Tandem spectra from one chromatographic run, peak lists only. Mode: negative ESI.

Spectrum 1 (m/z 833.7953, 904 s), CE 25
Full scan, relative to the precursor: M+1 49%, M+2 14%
Mz <- c(82.8971, 109.8747, 113.8700, 421.3817, 734.7631)
I <- c(0.421, 0.614, 0.421, 0.490, 1.000)

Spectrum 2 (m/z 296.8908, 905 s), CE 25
Mz <- c(80.6806, 92.9266, 97.4781, 102.9556, 151.3653, 171.2793)
I <- c(0.128, 1.000, 0.156, 0.531, 0.112, 0.119)

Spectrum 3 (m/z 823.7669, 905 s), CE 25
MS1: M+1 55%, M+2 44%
Mz <- c(151.6095, 364.7683, 366.7801)
I <- c(0.956, 1.000, 0.932)

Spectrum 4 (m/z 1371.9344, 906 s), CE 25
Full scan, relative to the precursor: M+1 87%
Mz <- c(78.9571, 152.9952, 206.8858, 227.2009, 230.0898, 253.2167, 281.2478, 389.2096, 765.7227, 1231.7388)
I <- c(0.322, 0.820, 0.347, 0.410, 0.323, 1.000, 0.380, 0.370, 0.345, 0.344)

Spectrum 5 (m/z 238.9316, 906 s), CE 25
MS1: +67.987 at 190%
Mz <- c(102.9555, 112.9841, 195.1390)
I <- c(1.000, 0.107, 0.115)

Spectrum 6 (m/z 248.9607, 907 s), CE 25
Mz <- c(112.9843)
I <- c(1.000)

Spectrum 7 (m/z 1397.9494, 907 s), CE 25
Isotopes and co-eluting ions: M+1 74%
Mz <- c(78.9567, 152.9953, 253.2173, 279.2331, 281.2491, 389.2099, 407.2205, 415.2250, 671.4670, 697.4764)
I <- c(0.395, 0.593, 1.000, 0.750, 0.315, 0.458, 0.211, 0.300, 0.178, 0.237)

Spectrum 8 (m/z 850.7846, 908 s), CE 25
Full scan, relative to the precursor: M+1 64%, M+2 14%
Mz <- c(200.9306, 201.1849, 261.0025, 304.2027)
I <- c(1.000, 0.874, 0.955, 0.956)

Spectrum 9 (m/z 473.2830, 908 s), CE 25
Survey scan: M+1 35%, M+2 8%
Mz <- c(132.9961, 252.2743, 404.4243, 473.2843)
I <- c(0.072, 0.074, 0.081, 1.000)

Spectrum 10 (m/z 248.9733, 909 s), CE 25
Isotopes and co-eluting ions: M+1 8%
Mz <- c(112.9843, 248.9731)
I <- c(0.021, 1.000)

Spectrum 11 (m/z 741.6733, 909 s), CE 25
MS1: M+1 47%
Mz <- c(136.9702, 208.7756, 261.7509, 281.2458, 308.9060, 673.4860, 731.5814)
I <- c(0.782, 0.808, 0.978, 0.753, 0.921, 1.000, 0.812)

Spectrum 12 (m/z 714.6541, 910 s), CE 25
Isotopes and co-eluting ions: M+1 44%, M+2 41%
Mz <- c(112.9837, 236.1181, 238.9319, 306.9168)
I <- c(0.577, 0.443, 0.896, 1.000)

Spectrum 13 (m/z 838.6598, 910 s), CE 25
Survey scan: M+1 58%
Mz <- c(82.9543, 100.9316, 115.9193, 150.9387, 158.9748, 179.9142, 251.2465, 279.3452, 313.3163, 333.0656)
I <- c(0.126, 0.340, 1.000, 0.129, 0.694, 0.128, 0.143, 0.125, 0.124, 0.133)

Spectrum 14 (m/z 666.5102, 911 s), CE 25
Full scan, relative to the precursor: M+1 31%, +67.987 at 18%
Mz <- c(78.9571, 144.9099, 152.9950, 241.2177, 288.2924, 377.2097, 395.2223, 440.8203, 578.1538, 666.5090)
I <- c(0.181, 0.131, 0.368, 1.000, 0.497, 0.525, 0.261, 0.147, 0.135, 0.241)

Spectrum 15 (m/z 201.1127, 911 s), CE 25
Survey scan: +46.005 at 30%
Mz <- c(75.0068, 97.0280, 139.0756, 139.1117, 157.0860, 158.8920, 159.8928, 183.0650, 183.1017, 201.1129)
I <- c(0.104, 0.120, 0.065, 0.299, 0.129, 0.235, 0.080, 0.069, 0.168, 1.000)

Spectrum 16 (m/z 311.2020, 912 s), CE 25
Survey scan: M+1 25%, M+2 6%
Mz <- c(146.9599, 149.0961, 174.9553, 217.1264, 280.8262, 311.1994)
I <- c(0.063, 0.204, 0.646, 0.045, 0.046, 1.000)

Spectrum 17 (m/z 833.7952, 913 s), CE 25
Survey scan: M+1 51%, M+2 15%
Mz <- c(216.9511, 225.9218, 380.9693, 458.9087, 734.7680, 771.0759)
I <- c(0.517, 0.617, 0.656, 0.600, 1.000, 0.727)

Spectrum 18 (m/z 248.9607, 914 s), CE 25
Mz <- c(112.9844)
I <- c(1.000)

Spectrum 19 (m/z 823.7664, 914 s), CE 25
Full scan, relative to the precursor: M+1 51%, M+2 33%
Mz <- c(156.9057, 181.8271, 182.1706, 279.6972, 381.1816, 399.0759, 781.6671, 818.9919)
I <- c(0.921, 0.838, 0.850, 0.976, 0.831, 0.999, 1.000, 0.911)

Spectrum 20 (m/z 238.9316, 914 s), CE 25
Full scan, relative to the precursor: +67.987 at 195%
Mz <- c(101.0754, 102.9555, 112.9839, 127.8397, 182.8216, 195.1386)
I <- c(0.047, 1.000, 0.132, 0.052, 0.056, 0.097)

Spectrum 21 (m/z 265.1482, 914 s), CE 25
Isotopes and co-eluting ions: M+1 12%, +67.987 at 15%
Mz <- c(79.4922, 84.0047, 103.7618, 109.7597, 111.4812, 139.5372, 205.6311, 219.8452, 265.1480)
I <- c(0.044, 0.042, 0.040, 0.046, 0.042, 0.048, 0.045, 0.099, 1.000)

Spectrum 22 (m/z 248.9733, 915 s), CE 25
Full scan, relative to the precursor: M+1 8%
Mz <- c(112.9843, 248.9731)
I <- c(0.018, 1.000)

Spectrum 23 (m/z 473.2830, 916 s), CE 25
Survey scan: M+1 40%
Mz <- c(76.3729, 97.4744, 97.4810, 176.0771, 209.4285, 267.8629, 473.2836)
I <- c(0.063, 0.117, 0.133, 0.074, 0.072, 0.057, 1.000)

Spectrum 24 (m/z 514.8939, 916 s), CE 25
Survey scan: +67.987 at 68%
Mz <- c(92.9973, 174.9557, 242.9428, 250.0352, 273.2397, 346.1559)
I <- c(0.255, 1.000, 0.540, 0.245, 0.278, 0.276)

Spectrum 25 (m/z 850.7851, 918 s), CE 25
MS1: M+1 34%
Mz <- c(102.9551, 292.2719, 348.0580, 519.2372, 600.9453, 753.4400, 761.7369)
I <- c(1.000, 0.599, 0.627, 0.659, 0.581, 0.677, 0.647)

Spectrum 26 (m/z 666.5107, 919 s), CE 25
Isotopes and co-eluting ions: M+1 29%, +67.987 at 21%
Mz <- c(78.9574, 152.9949, 241.2171, 288.2924, 377.2094, 501.4895, 530.5731, 533.3663, 542.5929, 666.5040)
I <- c(0.141, 0.302, 1.000, 0.278, 0.420, 0.137, 0.157, 0.139, 0.128, 0.211)

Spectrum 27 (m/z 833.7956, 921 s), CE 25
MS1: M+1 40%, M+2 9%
Mz <- c(98.1184, 324.3735, 379.8929, 391.8391, 407.0077, 734.7681)
I <- c(0.549, 0.676, 0.613, 0.583, 0.638, 1.000)

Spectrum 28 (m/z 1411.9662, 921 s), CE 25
Mz <- c(152.9949, 175.1017, 247.8640, 253.2173, 267.2331, 279.2319, 281.2491, 1344.8495)
I <- c(1.000, 0.375, 0.342, 0.794, 0.550, 0.519, 0.440, 0.434)

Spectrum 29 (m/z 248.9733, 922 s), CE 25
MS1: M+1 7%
Mz <- c(112.9843, 248.9731)
I <- c(0.020, 1.000)

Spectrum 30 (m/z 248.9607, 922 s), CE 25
Mz <- c(112.9843)
I <- c(1.000)

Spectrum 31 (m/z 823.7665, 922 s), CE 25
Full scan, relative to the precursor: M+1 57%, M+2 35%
Mz <- c(82.7813, 104.6517, 114.7858, 130.2174, 142.6634, 207.6028, 589.1705)
I <- c(0.915, 0.937, 0.824, 0.870, 0.965, 1.000, 0.943)

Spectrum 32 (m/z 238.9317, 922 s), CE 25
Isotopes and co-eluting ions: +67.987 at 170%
Mz <- c(102.9555, 112.9840, 154.0630, 184.8476, 195.1389)
I <- c(1.000, 0.093, 0.059, 0.043, 0.081)

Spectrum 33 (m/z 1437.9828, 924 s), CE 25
Mz <- c(78.9571, 115.9198, 152.9950, 279.2337, 280.2392, 281.2507, 469.5607, 593.5749, 734.7242, 1119.9890)
I <- c(0.392, 0.343, 1.000, 0.832, 0.544, 0.396, 0.348, 0.381, 0.402, 0.429)

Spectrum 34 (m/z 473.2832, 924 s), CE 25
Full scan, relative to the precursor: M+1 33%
Mz <- c(124.8529, 222.1893, 286.9398, 368.3038, 439.2565, 473.2820)
I <- c(0.046, 0.056, 0.064, 0.056, 0.061, 1.000)

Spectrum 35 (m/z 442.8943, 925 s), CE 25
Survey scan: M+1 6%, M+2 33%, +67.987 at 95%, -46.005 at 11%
Mz <- c(90.0719, 96.0944, 102.9554, 112.9838, 179.8567, 238.9313, 430.7559)
I <- c(0.134, 0.161, 1.000, 0.182, 0.148, 0.484, 0.204)

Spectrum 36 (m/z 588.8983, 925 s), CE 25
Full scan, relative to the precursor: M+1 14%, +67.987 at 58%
Mz <- c(112.9840, 218.2230, 248.9607, 426.8050, 549.0296, 557.4655)
I <- c(1.000, 0.260, 0.548, 0.286, 0.281, 0.336)

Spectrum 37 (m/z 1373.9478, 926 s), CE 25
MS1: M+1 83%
Mz <- c(78.9571, 152.9951, 227.2023, 230.2476, 253.2178, 281.2482, 389.2101, 417.2398, 671.4606, 1373.9342)
I <- c(0.418, 0.718, 0.497, 0.397, 1.000, 0.819, 0.420, 0.371, 0.424, 0.410)

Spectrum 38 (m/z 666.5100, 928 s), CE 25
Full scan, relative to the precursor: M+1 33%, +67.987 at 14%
Mz <- c(78.9570, 152.9950, 153.8974, 241.2169, 288.2919, 290.9270, 314.7930, 377.2089, 632.1155)
I <- c(0.167, 0.329, 0.133, 1.000, 0.174, 0.140, 0.140, 0.307, 0.149)

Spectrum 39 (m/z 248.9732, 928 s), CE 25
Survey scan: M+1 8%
Mz <- c(112.9844, 248.9731)
I <- c(0.016, 1.000)

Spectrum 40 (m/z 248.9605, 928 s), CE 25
Mz <- c(112.9843)
I <- c(1.000)

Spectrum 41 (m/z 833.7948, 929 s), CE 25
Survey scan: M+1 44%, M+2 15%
Mz <- c(85.3951, 95.8987, 97.4729, 97.4795, 148.7765, 153.2268, 180.7474, 207.6993, 230.3718, 291.3551)
I <- c(0.112, 0.099, 0.209, 1.000, 0.099, 0.119, 0.098, 0.113, 0.108, 0.115)

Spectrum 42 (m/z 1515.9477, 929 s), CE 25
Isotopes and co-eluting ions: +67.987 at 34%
Mz <- c(76.9536, 97.4751, 97.4808, 279.2337, 281.2502, 526.9388, 762.3988, 1118.7267, 1332.9540, 1447.9598)
I <- c(0.379, 0.655, 1.000, 0.440, 0.510, 0.397, 0.375, 0.452, 0.469, 0.535)

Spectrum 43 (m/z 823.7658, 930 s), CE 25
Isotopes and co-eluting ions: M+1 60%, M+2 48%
Mz <- c(77.1954, 78.4732, 97.4757, 100.7888, 131.9120, 327.4924, 431.7753, 716.2600)
I <- c(0.728, 0.665, 0.678, 0.644, 0.712, 0.711, 0.797, 1.000)

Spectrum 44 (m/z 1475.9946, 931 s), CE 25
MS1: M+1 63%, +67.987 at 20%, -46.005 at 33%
Mz <- c(135.0587, 152.9953, 218.0647, 260.0629, 279.2325, 281.2487, 335.7453, 629.8863, 1000.9189, 1167.1309)
I <- c(0.410, 0.928, 0.542, 0.404, 0.805, 1.000, 0.516, 0.480, 0.450, 0.491)

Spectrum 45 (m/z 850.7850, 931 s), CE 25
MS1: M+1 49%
Mz <- c(75.4265, 89.2120, 90.7659, 93.3541, 97.4757, 98.8147, 113.3841, 128.6949, 179.8317, 506.2135)
I <- c(0.636, 0.639, 0.632, 0.622, 1.000, 0.703, 0.712, 0.709, 0.623, 0.837)

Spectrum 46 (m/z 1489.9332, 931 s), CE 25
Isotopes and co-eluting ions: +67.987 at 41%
Mz <- c(148.8697, 154.0712, 214.7850, 269.2637, 436.7584, 580.8457, 943.4155, 1315.7263)
I <- c(0.332, 0.361, 0.306, 0.312, 0.362, 1.000, 0.340, 0.448)

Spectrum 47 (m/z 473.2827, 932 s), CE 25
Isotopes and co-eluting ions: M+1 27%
Mz <- c(107.0907, 164.1120, 207.0953, 473.2820)
I <- c(0.033, 0.035, 0.039, 1.000)

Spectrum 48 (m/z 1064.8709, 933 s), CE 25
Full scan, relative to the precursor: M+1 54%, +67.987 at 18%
Mz <- c(113.0230, 225.1844, 227.2014, 255.2336, 515.2733, 580.9023, 646.6076, 790.6634)
I <- c(0.369, 0.260, 1.000, 0.289, 0.232, 0.941, 0.306, 0.385)

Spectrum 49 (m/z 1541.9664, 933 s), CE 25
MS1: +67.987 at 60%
Mz <- c(97.4747, 97.4810, 129.0471, 323.7303, 353.6658, 383.1500, 388.5231, 410.4350, 498.2502, 1419.7821)
I <- c(1.000, 0.954, 0.527, 0.511, 0.495, 0.548, 0.491, 0.531, 0.566, 0.623)

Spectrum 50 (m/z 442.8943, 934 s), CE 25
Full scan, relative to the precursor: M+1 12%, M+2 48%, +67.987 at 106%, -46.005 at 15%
Mz <- c(102.9555, 109.0362, 112.9842, 138.1792, 226.1189, 238.9321)
I <- c(1.000, 0.197, 0.243, 0.182, 0.244, 0.399)

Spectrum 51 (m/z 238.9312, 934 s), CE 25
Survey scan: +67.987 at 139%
Mz <- c(102.9555, 112.9844, 142.9795, 150.9259, 195.1384)
I <- c(1.000, 0.092, 0.069, 0.081, 0.172)

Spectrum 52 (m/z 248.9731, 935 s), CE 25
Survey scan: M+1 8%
Mz <- c(112.9844, 248.9730)
I <- c(0.016, 1.000)

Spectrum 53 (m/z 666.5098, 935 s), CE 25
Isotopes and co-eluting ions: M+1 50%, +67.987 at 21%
Mz <- c(78.9571, 152.9951, 230.1243, 241.2172, 288.2931, 377.2103, 395.2151, 416.2248, 424.2855, 627.3656)
I <- c(0.253, 0.577, 0.232, 1.000, 0.443, 0.377, 0.253, 0.254, 0.313, 0.235)

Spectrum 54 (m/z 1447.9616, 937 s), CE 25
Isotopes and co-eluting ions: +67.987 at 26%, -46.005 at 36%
Mz <- c(152.9953, 253.2175, 279.2336, 281.2480, 549.5587, 1447.9707)
I <- c(0.456, 0.700, 0.932, 1.000, 0.481, 0.829)

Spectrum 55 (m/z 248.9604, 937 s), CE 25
Mz <- c(112.9843)
I <- c(1.000)

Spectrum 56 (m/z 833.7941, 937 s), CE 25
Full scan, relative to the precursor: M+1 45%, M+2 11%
Mz <- c(89.1983, 97.4792, 111.3685, 148.0338, 150.7224, 173.4952, 177.4668, 281.2498)
I <- c(0.508, 1.000, 0.429, 0.434, 0.463, 0.442, 0.472, 0.542)

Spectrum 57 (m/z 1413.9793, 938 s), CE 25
Mz <- c(78.9570, 152.9952, 253.2185, 267.2336, 281.2492, 389.2102, 417.2398, 685.4727, 1266.7970, 1357.3103)
I <- c(0.464, 0.776, 0.691, 0.448, 1.000, 0.360, 0.217, 0.219, 0.176, 0.191)

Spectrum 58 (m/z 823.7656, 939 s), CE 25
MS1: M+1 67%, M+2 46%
Mz <- c(97.4780, 125.0797, 129.6666, 187.3168, 204.4316, 336.5978, 448.1915)
I <- c(1.000, 0.800, 0.735, 0.897, 0.848, 0.810, 0.852)

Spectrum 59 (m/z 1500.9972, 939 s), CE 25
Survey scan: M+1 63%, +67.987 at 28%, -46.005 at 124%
Mz <- c(97.4736, 97.4805, 98.5224, 120.5876, 142.1432, 152.7075, 154.3008, 169.6444, 248.2497, 1334.4648)
I <- c(0.297, 1.000, 0.134, 0.126, 0.130, 0.124, 0.151, 0.157, 0.131, 0.151)

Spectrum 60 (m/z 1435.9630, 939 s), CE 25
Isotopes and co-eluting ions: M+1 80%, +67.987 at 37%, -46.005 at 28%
Mz <- c(247.1836, 403.8427, 580.8230, 580.9159, 1389.1062)
I <- c(0.493, 0.410, 0.907, 1.000, 0.521)

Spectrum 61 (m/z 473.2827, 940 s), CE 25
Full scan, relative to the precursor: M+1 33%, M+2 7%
Mz <- c(93.9610, 152.9080, 212.0198, 219.0052, 426.9148, 473.2822)
I <- c(0.042, 0.044, 0.044, 0.047, 0.050, 1.000)

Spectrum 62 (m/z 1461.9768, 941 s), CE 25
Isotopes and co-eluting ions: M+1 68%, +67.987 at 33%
Mz <- c(281.2470, 401.7419, 580.9092, 845.9172)
I <- c(0.393, 0.235, 1.000, 0.252)

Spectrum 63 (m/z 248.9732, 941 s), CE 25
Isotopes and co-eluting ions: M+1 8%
Mz <- c(112.9843, 248.9731)
I <- c(0.018, 1.000)

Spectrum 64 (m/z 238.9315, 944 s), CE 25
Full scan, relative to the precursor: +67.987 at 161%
Mz <- c(102.9554, 112.9844, 178.8346, 195.1388, 235.9629)
I <- c(1.000, 0.053, 0.052, 0.159, 0.056)

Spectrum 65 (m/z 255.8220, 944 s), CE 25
Mz <- c(78.3810, 87.5447, 97.4806, 160.5135, 219.8452, 234.9527, 255.8221)
I <- c(0.045, 0.047, 0.140, 0.049, 1.000, 0.046, 0.054)

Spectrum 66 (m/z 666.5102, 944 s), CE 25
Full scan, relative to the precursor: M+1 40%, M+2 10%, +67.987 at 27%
Mz <- c(92.9031, 152.9944, 241.2182, 288.2920, 377.2097, 388.7675, 395.2187, 436.8848, 580.8840, 666.5109)
I <- c(0.161, 0.474, 1.000, 0.343, 0.239, 0.137, 0.199, 0.153, 0.547, 0.205)

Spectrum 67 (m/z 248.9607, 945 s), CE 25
Mz <- c(112.9844)
I <- c(1.000)

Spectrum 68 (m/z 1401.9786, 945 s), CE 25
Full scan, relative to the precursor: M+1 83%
Mz <- c(78.9569, 152.9948, 227.2010, 253.2166, 255.2327, 281.2489, 391.2258, 417.2418, 645.4527, 673.4774)
I <- c(0.362, 0.708, 0.188, 0.583, 0.365, 1.000, 0.220, 0.388, 0.164, 0.221)

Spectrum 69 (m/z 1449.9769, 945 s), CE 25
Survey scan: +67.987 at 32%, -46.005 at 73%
Mz <- c(152.9953, 253.2162, 281.2479, 417.2404, 677.7162, 829.4457, 971.8904, 1112.5037, 1424.5570)
I <- c(0.188, 0.193, 1.000, 0.168, 0.160, 0.197, 0.146, 0.148, 0.181)

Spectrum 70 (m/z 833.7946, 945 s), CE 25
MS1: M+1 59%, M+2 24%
Mz <- c(150.0040, 157.1914, 263.9865, 628.3481, 734.7492, 746.7549)
I <- c(0.607, 0.792, 0.796, 0.733, 0.947, 1.000)

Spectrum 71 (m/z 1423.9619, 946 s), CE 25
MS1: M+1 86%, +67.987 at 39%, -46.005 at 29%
Mz <- c(152.9955, 244.0111, 281.2484, 364.7289, 410.7652, 417.2549, 655.0763, 817.3108, 1098.3197, 1237.2946)
I <- c(0.639, 0.358, 1.000, 0.388, 0.442, 0.366, 0.372, 0.409, 0.383, 0.479)

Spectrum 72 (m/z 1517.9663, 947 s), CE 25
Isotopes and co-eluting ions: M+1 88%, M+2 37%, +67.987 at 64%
Mz <- c(75.9297, 77.8796, 94.1775, 97.4782, 206.7874, 239.6777, 281.2492, 418.7347, 754.2146, 1108.8120)
I <- c(0.499, 0.655, 0.523, 0.776, 0.630, 0.691, 1.000, 0.583, 0.619, 0.580)

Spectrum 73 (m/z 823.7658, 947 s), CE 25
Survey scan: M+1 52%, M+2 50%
Mz <- c(87.9503, 109.1214, 184.0779, 397.9707, 514.7278)
I <- c(0.904, 0.786, 0.979, 0.857, 1.000)

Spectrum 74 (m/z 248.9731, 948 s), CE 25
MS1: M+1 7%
Mz <- c(112.9843, 248.9731)
I <- c(0.012, 1.000)

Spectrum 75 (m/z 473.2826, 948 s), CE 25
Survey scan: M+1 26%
Mz <- c(100.9176, 301.2519, 397.9158, 473.2818)
I <- c(0.030, 0.031, 0.037, 1.000)

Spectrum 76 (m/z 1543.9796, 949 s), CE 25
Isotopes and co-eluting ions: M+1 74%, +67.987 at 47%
Mz <- c(97.4798, 281.2490, 389.4370, 580.8910, 1217.3839)
I <- c(0.358, 0.804, 0.267, 1.000, 0.253)

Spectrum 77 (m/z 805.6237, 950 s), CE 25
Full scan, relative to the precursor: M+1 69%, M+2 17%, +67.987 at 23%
Mz <- c(102.9386, 603.1948, 627.5199, 713.5100, 759.6191)
I <- c(0.112, 0.134, 1.000, 0.131, 0.551)

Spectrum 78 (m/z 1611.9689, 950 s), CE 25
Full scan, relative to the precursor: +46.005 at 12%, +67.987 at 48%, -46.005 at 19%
Mz <- c(97.4791, 161.3509, 177.3185, 230.5103, 357.6227, 362.5087, 473.7304, 684.4691, 770.7455, 1152.8473)
I <- c(1.000, 0.118, 0.107, 0.194, 0.095, 0.096, 0.108, 0.138, 0.115, 0.119)

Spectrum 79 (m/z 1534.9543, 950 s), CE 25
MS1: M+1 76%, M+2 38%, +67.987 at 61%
Mz <- c(85.7950, 86.1598, 99.5929, 99.8417, 101.8985, 283.1840, 544.4086, 579.6892)
I <- c(0.831, 0.751, 0.845, 0.689, 0.665, 0.842, 0.790, 1.000)

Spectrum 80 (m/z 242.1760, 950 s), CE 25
Mz <- c(174.9551, 191.9560, 221.8415, 225.1499, 242.1758)
I <- c(0.334, 0.071, 0.073, 0.133, 1.000)

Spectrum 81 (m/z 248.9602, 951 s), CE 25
Mz <- c(112.9843)
I <- c(1.000)

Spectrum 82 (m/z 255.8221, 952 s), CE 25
Mz <- c(219.8449, 255.8217)
I <- c(1.000, 0.065)

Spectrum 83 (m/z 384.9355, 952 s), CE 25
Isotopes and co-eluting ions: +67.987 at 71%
Mz <- c(94.4972, 97.4803, 112.9843, 157.1646, 255.6765)
I <- c(0.066, 0.070, 1.000, 0.072, 0.077)

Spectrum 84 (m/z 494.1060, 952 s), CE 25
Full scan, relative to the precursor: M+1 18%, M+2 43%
Mz <- c(85.0684, 97.4770, 115.8195, 224.4561, 425.5865, 458.1294, 494.1054)
I <- c(0.236, 0.802, 0.283, 0.270, 0.313, 1.000, 0.566)

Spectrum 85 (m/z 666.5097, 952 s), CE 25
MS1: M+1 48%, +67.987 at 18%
Mz <- c(78.0580, 78.9571, 152.9950, 241.2167, 288.2923, 347.7623, 377.2097, 469.3568, 580.8975)
I <- c(0.194, 0.253, 0.635, 1.000, 0.309, 0.203, 0.343, 0.201, 0.361)

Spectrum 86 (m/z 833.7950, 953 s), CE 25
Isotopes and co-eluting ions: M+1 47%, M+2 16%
Mz <- c(76.2138, 83.8471, 90.3017, 97.4794, 148.0442, 222.3845, 314.4326, 593.2450, 745.4917)
I <- c(0.276, 0.272, 0.246, 1.000, 0.252, 0.279, 0.288, 0.317, 0.319)

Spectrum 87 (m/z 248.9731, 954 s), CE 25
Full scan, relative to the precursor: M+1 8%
Mz <- c(112.9842, 248.9731)
I <- c(0.017, 1.000)

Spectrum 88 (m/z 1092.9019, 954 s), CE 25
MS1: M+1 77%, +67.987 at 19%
Mz <- c(89.0226, 95.0120, 101.0228, 113.0229, 255.2327, 269.2493, 365.3429, 646.6171, 790.6609, 808.6654)
I <- c(0.062, 0.045, 0.075, 0.139, 1.000, 0.115, 0.056, 0.204, 0.190, 0.117)

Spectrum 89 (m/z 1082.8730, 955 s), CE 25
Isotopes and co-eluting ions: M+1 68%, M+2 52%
Mz <- c(116.9400, 209.8886, 309.2686, 466.1533, 483.2381, 536.5999, 1082.8728)
I <- c(0.392, 0.430, 0.425, 0.431, 0.506, 0.472, 1.000)

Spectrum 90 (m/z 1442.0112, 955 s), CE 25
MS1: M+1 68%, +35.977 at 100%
Mz <- c(78.9572, 152.9950, 253.2172, 267.2329, 281.2485, 403.2264, 417.2433, 685.4792, 699.4822, 1441.9960)
I <- c(0.176, 0.431, 0.099, 0.276, 1.000, 0.162, 0.189, 0.114, 0.168, 0.105)

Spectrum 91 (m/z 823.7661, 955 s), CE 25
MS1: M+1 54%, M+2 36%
Mz <- c(80.8560, 97.4784, 158.3942, 230.3014, 291.1856, 436.1750, 799.1532)
I <- c(0.094, 1.000, 0.093, 0.150, 0.105, 0.133, 0.142)

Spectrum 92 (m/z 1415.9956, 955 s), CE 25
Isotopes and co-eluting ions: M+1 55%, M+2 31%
Mz <- c(152.9948, 255.2307, 267.2328, 281.2486, 403.2270, 417.2426, 443.0143, 621.3024, 1138.6315, 1152.1306)
I <- c(1.000, 0.361, 0.405, 0.916, 0.287, 0.251, 0.269, 0.240, 0.279, 0.240)

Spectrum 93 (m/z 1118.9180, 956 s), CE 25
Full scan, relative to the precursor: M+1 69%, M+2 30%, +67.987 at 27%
Mz <- c(113.0231, 281.2486, 295.2643, 365.3421, 390.3743, 466.2333, 646.6157, 790.6587, 840.2427)
I <- c(0.160, 1.000, 0.059, 0.081, 0.042, 0.040, 0.141, 0.189, 0.041)

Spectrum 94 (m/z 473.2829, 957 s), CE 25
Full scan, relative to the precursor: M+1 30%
Mz <- c(96.9514, 103.0247, 122.1373, 122.9890, 142.9085, 181.8616, 402.4600, 473.2824)
I <- c(0.047, 0.043, 0.044, 0.048, 0.050, 0.044, 0.059, 1.000)

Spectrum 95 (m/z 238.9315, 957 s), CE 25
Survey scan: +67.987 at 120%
Mz <- c(102.9555, 112.9842, 137.1512, 195.1392, 209.0252)
I <- c(1.000, 0.123, 0.049, 0.153, 0.047)

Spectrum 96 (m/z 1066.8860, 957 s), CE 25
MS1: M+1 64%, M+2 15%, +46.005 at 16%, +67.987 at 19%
Mz <- c(84.1151, 112.1484, 113.0229, 227.2016, 255.2328, 580.8948, 580.9727, 782.6528)
I <- c(0.130, 0.124, 0.259, 0.647, 1.000, 0.329, 0.209, 0.152)

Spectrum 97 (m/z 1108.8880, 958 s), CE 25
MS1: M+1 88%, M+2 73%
Mz <- c(259.0830, 283.8897, 652.9713, 727.7469, 826.7564, 1091.4421)
I <- c(0.747, 0.718, 0.909, 0.807, 1.000, 0.837)

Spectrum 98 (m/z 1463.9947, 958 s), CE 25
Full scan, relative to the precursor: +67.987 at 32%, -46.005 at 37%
Mz <- c(281.2491, 427.6670, 431.4583, 437.9586, 469.0277, 476.3562, 1441.4574)
I <- c(1.000, 0.523, 0.540, 0.541, 0.575, 0.664, 0.644)

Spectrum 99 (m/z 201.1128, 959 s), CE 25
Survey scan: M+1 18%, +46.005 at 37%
Mz <- c(75.0068, 139.0752, 139.1118, 143.1064, 157.0859, 158.8926, 159.8931, 168.0148, 183.1015, 201.1127)
I <- c(0.086, 0.052, 0.265, 0.090, 0.130, 0.244, 0.124, 0.060, 0.177, 1.000)

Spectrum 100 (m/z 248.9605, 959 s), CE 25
Mz <- c(112.9843)
I <- c(1.000)

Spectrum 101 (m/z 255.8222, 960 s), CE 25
Mz <- c(119.9454, 176.8815, 219.8450, 255.8218)
I <- c(0.050, 0.052, 1.000, 0.082)

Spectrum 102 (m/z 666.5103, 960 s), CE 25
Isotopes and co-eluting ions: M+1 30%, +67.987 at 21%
Mz <- c(152.9949, 198.0055, 241.2170, 288.2911, 345.0574, 377.2108, 433.6759, 591.0914, 624.4222, 666.5104)
I <- c(0.642, 0.193, 1.000, 0.223, 0.175, 0.473, 0.189, 0.198, 0.180, 0.206)

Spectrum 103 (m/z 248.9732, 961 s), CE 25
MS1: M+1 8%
Mz <- c(112.9843, 248.9731)
I <- c(0.021, 1.000)

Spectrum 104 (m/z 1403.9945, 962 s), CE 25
Mz <- c(78.9568, 152.9952, 255.2330, 281.2486, 391.2263, 409.2354, 417.2418, 673.4828, 917.3676, 1360.6029)
I <- c(0.339, 0.592, 1.000, 0.964, 0.628, 0.168, 0.303, 0.500, 0.089, 0.099)

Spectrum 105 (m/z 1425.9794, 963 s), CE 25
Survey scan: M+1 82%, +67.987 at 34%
Mz <- c(99.9250, 152.9950, 255.2330, 281.2493, 351.2619, 417.2389, 605.3146, 720.7996, 831.4536, 1425.9628)
I <- c(0.177, 0.430, 0.466, 1.000, 0.189, 0.319, 0.210, 0.198, 0.473, 0.705)

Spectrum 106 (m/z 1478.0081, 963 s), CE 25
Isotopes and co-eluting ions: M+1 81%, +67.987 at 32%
Mz <- c(152.9949, 154.1030, 230.2914, 281.2491, 375.0579, 417.2415, 488.5548, 508.5786, 531.2986, 857.4721)
I <- c(0.146, 0.095, 0.114, 1.000, 0.094, 0.272, 0.108, 0.105, 0.097, 0.295)

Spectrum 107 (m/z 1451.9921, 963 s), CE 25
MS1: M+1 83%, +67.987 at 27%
Mz <- c(152.9956, 255.2325, 279.2327, 281.2485, 417.2417, 553.9202, 807.7903, 951.2466, 1451.9822)
I <- c(0.400, 0.415, 0.196, 1.000, 0.403, 0.211, 0.238, 0.198, 0.468)

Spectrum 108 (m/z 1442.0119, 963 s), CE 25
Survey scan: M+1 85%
Mz <- c(104.0532, 137.8856, 152.9950, 242.1175, 267.2318, 281.2487, 310.8635, 330.2824, 417.2432, 645.3599)
I <- c(0.202, 0.224, 0.443, 0.261, 0.444, 1.000, 0.251, 0.252, 0.272, 0.254)

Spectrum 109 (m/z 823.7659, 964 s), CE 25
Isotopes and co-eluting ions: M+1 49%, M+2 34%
Mz <- c(103.0418, 156.0427, 297.2702, 374.9424, 699.9037, 737.2211)
I <- c(0.829, 1.000, 0.854, 0.857, 0.910, 0.957)

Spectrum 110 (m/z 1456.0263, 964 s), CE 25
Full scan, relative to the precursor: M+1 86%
Mz <- c(78.9576, 152.9950, 281.2486, 417.2409, 435.2520, 699.4961, 1456.0273)
I <- c(0.171, 0.301, 1.000, 0.387, 0.148, 0.309, 0.076)

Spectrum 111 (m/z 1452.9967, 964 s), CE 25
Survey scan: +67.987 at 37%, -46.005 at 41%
Mz <- c(123.1442, 152.9941, 255.2325, 281.2480, 282.2517, 1154.9561)
I <- c(0.290, 0.373, 0.400, 1.000, 0.462, 0.322)

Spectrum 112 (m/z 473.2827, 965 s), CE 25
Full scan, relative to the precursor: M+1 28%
Mz <- c(83.4956, 94.2595, 97.4794, 173.6229, 207.4156, 219.0544, 233.1117, 473.2822)
I <- c(0.040, 0.039, 0.090, 0.040, 0.039, 0.044, 0.040, 1.000)

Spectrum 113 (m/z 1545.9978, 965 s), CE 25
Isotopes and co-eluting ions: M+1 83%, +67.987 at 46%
Mz <- c(97.4781, 116.7855, 281.2478, 290.4694, 483.5194, 1032.6959, 1083.3785)
I <- c(0.555, 0.378, 1.000, 0.368, 0.334, 0.356, 0.336)

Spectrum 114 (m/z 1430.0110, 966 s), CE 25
Mz <- c(78.9577, 152.9950, 255.2327, 281.2487, 391.2248, 417.2414, 435.2509, 673.4827, 699.4941, 1429.9954)
I <- c(0.219, 0.462, 0.378, 1.000, 0.203, 0.404, 0.114, 0.258, 0.247, 0.124)

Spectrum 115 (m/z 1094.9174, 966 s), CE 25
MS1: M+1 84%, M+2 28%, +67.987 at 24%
Mz <- c(126.1477, 135.8547, 255.2327, 281.2486, 334.0008)
I <- c(0.208, 0.249, 1.000, 0.444, 0.239)

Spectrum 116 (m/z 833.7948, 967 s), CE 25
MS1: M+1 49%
Mz <- c(77.9859, 219.9105, 580.8980, 746.7752)
I <- c(0.347, 0.401, 1.000, 0.640)

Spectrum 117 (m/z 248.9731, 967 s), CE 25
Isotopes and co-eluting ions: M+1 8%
Mz <- c(112.9844, 248.9731)
I <- c(0.018, 1.000)

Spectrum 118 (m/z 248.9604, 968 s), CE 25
Mz <- c(112.9843)
I <- c(1.000)

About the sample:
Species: Homo sapiens
Acquired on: Thermo Q Exactive Orbitrap
Genotype: STBD1 knockdown (shSTBD1)
Extract: methanol-chloroform lipid extraction
Strain: RCC4
Material: renal cancer cells
Method: negative ion mode
Medium: DMEM with 10% fetal bovine serum
Dataset: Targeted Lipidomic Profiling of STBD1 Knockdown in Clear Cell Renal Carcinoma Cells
